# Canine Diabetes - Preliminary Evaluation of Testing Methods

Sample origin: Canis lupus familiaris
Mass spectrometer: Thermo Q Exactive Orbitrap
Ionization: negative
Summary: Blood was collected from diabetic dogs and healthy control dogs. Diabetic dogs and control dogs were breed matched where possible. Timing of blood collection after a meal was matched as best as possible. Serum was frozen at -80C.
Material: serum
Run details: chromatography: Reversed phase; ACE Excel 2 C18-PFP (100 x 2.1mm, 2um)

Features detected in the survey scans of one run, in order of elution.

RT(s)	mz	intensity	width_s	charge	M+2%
405	212.0541	5.8e4	4	-	-
405	187.0613	3.9e4	8	-	-
406	168.0666	9.4e4	3	-	-
406	88.9657	5.3e4	35	-	-
407	98.0245	2.0e5	85	-	-
408	141.0306	2.6e5	91	-	-
408	126.0198	7.6e4	80	-	-
408	143.0462	6.8e4	86	-	-
408	246.9918	3.5e4	5	-	-
408	210.0521	3.3e4	75	-	-
409	235.0724	2.5e5	3	-	-
409	187.1087	6.9e4	3	-	-
409	286.9842	6.5e4	5	-	-
409	217.9890	4.5e4	4	-	-
409	167.0352	4.0e4	4	-	-
409	199.0070	6.5e4	5	-	-
410	84.0087	4.0e5	96	-	-
410	157.0506	2.3e5	3	-	-
410	227.1039	1.8e5	3	-	-
410	229.1557	1.4e5	3	-	-
410	153.0306	9.7e4	79	-	-
410	267.0961	7.2e4	3	-	-
411	115.0765	1.2e5	5	-	-
411	290.0341	1.1e5	6	-	-
411	219.0875	9.9e4	7	-	-
411	113.0607	7.0e4	6	-	-
411	243.0985	6.1e4	6	-	-
411	307.0126	5.9e4	4	-	-
411	214.0334	4.3e4	5	-	-
411	135.0202	4.1e4	104	-	-
411	170.0824	3.6e4	6	-	-
412	259.0135	3.3e5	6	1	-
412	187.0143	2.1e5	6	-	-
412	186.0771	1.5e5	5	-	-
412	265.0305	1.5e5	6	-	-
412	159.0664	1.2e5	6	-	-
412	222.9742	1.1e5	4	-	-
412	241.0330	1.0e5	6	-	-
412	281.1009	9.6e4	4	-	-
412	287.0384	9.2e4	6	-	-
412	230.9969	8.7e4	5	-	-
412	178.9772	8.5e4	97	-	-
412	288.0184	8.1e4	5	-	-
412	243.0484	8.1e4	6	-	-
412	327.0011	7.7e4	6	-	-
412	85.0653	7.3e4	5	-	-
412	306.9550	6.7e4	4	-	-
412	224.1040	6.5e4	5	-	-
412	189.0112	6.3e4	6	-	-
412	200.0927	6.2e4	6	-	-
412	238.1196	5.8e4	6	-	-
412	274.9860	5.0e4	6	-	-
412	199.1088	4.7e4	6	-	-
412	248.9845	4.3e4	6	-	-
412	147.0664	3.9e4	6	-	-
412	183.0410	3.8e4	67	-	-
412	303.0033	3.7e4	6	-	-
412	329.1221	3.7e4	5	-	-
412	188.0930	3.5e4	6	-	-
412	105.0191	3.3e4	80	-	-
412	213.1246	3.3e4	5	-	-
413	249.0628	3.2e5	2	-	-
413	219.0774	1.0e5	3	-	-
413	173.0457	4.4e4	7	-	-
413	156.0415	4.2e4	73	-	-
413	182.0457	3.3e4	3	-	-
414	203.0019	1.1e5	5	-	-
414	112.0404	3.3e4	114	-	-
415	127.0403	1.2e5	4	-	-
416	260.1290	1.2e5	3	-	-
417	176.0387	2.4e5	4	-	-
417	181.0507	2.0e5	4	-	-
417	242.0428	1.1e5	4	-	-
417	130.0662	7.5e4	3	-	-
417	192.0336	3.4e4	5	-	-
418	229.1192	3.5e5	4	-	-
418	123.0201	1.2e5	96	-	-
418	222.9741	7.8e4	4	-	-
418	245.1141	5.4e4	3	-	-
418	94.9247	3.9e4	63	-	-
419	309.1089	1.1e5	3	-	-
419	155.9915	6.6e4	89	-	-
419	92.9744	4.4e4	353	-	-
419	129.9758	3.8e4	28	-	-
419	100.0401	3.6e4	85	-	-
419	303.0719	8.3e4	3	-	-
420	158.0822	4.6e5	4	-	-
420	113.0356	2.3e5	94	1	-
420	125.0357	2.1e5	93	-	-
420	111.0200	1.7e5	95	-	-
420	129.0307	1.0e5	27	-	-
420	95.0247	7.5e4	86	-	-
420	110.0359	7.4e4	111	-	-
420	279.0986	5.3e4	3	-	-
420	119.0251	4.3e4	107	-	-
420	219.0874	3.9e4	3	-	-
421	188.9863	3.9e5	8	1	4
421	315.0723	1.8e5	3	-	-
421	107.0250	1.5e5	94	-	-
422	310.1156	1.2e5	3	-	-
423	167.0326	1.4e5	3	-	-
423	213.0380	8.4e4	3	-	-
425	357.0263	1.0e5	3	-	-
425	197.9631	3.4e4	26	-	-
426	226.0697	3.2e5	3	-	-
426	116.0716	1.6e5	3	-	-
426	194.0571	5.0e4	41	-	-
426	230.9558	4.1e4	62	-	-
427	227.1037	2.1e5	5	-	-
427	185.0454	7.3e4	3	-	-
427	233.0123	6.4e4	4	-	-
427	141.0558	4.8e4	4	-	-
427	184.0616	3.5e4	5	-	-
428	245.1141	3.4e5	3	-	-
428	130.0874	8.3e4	5	-	-
428	267.0963	5.4e4	8	-	-
429	165.0228	1.5e5	5	-	-
430	259.1298	2.4e5	3	-	-
430	204.9811	2.6e5	3	-	-
430	320.8861	3.3e4	64	-	-
431	279.1018	4.3e5	3	-	-
431	234.0805	1.9e5	3	1	-
431	119.9470	4.5e4	26	-	-
432	233.0123	7.2e4	5	-	-
432	278.0703	3.8e4	5	-	-
432	201.0771	3.3e4	18	-	-
433	245.1141	2.0e5	3	-	-
433	109.0407	1.9e5	105	-	-
433	108.0202	1.1e5	103	-	-
433	121.0408	5.3e4	81	-	-
433	170.9443	4.9e4	57	-	-
433	154.8986	4.6e4	32	-	-
434	141.0558	4.2e5	3	-	-
434	219.0874	3.0e5	3	-	-
434	285.0051	1.3e5	4	-	-
434	134.0361	7.2e4	89	-	-
434	189.0775	4.4e4	5	-	-
434	124.0278	3.7e4	91	-	-
434	274.9761	3.4e4	4	-	-
435	261.0073	2.0e5	4	-	-
435	144.0666	5.6e4	4	-	-
435	193.0355	3.2e4	7	-	-
436	215.9970	6.0e4	3	-	-
436	138.8602	4.1e4	12	-	-
436	206.0490	5.7e4	3	-	-
436	223.7981	3.6e4	6	-	-
436	230.9967	3.3e4	3	-	-
437	123.9022	1.9e5	15	-	-
437	125.8999	1.2e5	15	-	-
437	114.9363	6.7e4	16	-	-
437	171.0121	5.5e4	5	-	-
437	180.9235	4.9e4	11	-	-
438	136.8629	3.3e5	14	-	-
438	130.0873	1.1e5	4	-	-
438	156.8954	3.6e4	46	-	-
438	182.9212	3.6e4	11	-	-
438	238.9316	3.4e4	31	-	-
439	99.0449	1.9e5	3	-	-
439	143.0350	1.1e5	3	-	-
439	187.0613	1.1e5	5	-	-
439	143.0713	9.4e4	3	-	-
439	167.0327	3.6e4	2	-	-
440	98.0245	1.5e5	8	-	-
440	128.0354	7.8e4	94	-	-
440	157.0507	5.7e4	9	-	-
440	302.0339	5.4e4	3	-	-
441	216.9812	2.4e5	4	-	-
441	245.1030	5.2e4	6	-	-
441	302.9491	1.1e5	6	-	-
441	284.9685	8.4e4	6	-	-
442	240.9788	3.1e5	6	1	-
442	93.0337	1.6e5	6	-	-
442	308.9662	1.0e5	6	-	-
442	368.9717	1.0e5	4	-	-
442	230.9490	9.4e4	5	-	-
442	79.9565	6.3e4	6	-	-
442	257.9690	4.8e4	6	-	-
442	232.9463	4.2e4	6	-	-
443	212.0022	1.8e5	5	-	-
443	125.0246	7.7e4	5	-	-
443	164.0718	7.4e4	2	-	-
443	216.0878	4.3e4	3	-	-
443	139.0514	3.9e4	79	-	-
444	136.0517	1.2e5	94	-	-
445	113.0608	9.8e4	7	-	-
445	241.0329	8.3e4	6	-	-
445	325.0362	8.0e4	6	-	-
445	365.1355	7.1e4	3	-	-
445	243.0485	6.2e4	7	-	-
445	287.0383	5.9e4	6	-	-
445	159.0665	5.0e4	11	-	-
445	291.0180	3.6e4	3	-	-
445	158.8467	3.4e4	60	-	-
445	190.0543	4.7e5	3	1	-
445	96.9598	4.1e5	3	-	-
445	187.0143	3.4e5	7	-	-
445	281.1006	2.4e5	5	-	-
445	327.0008	1.3e5	6	-	-
445	189.0113	1.1e5	6	-	-
445	329.1216	1.0e5	6	-	-
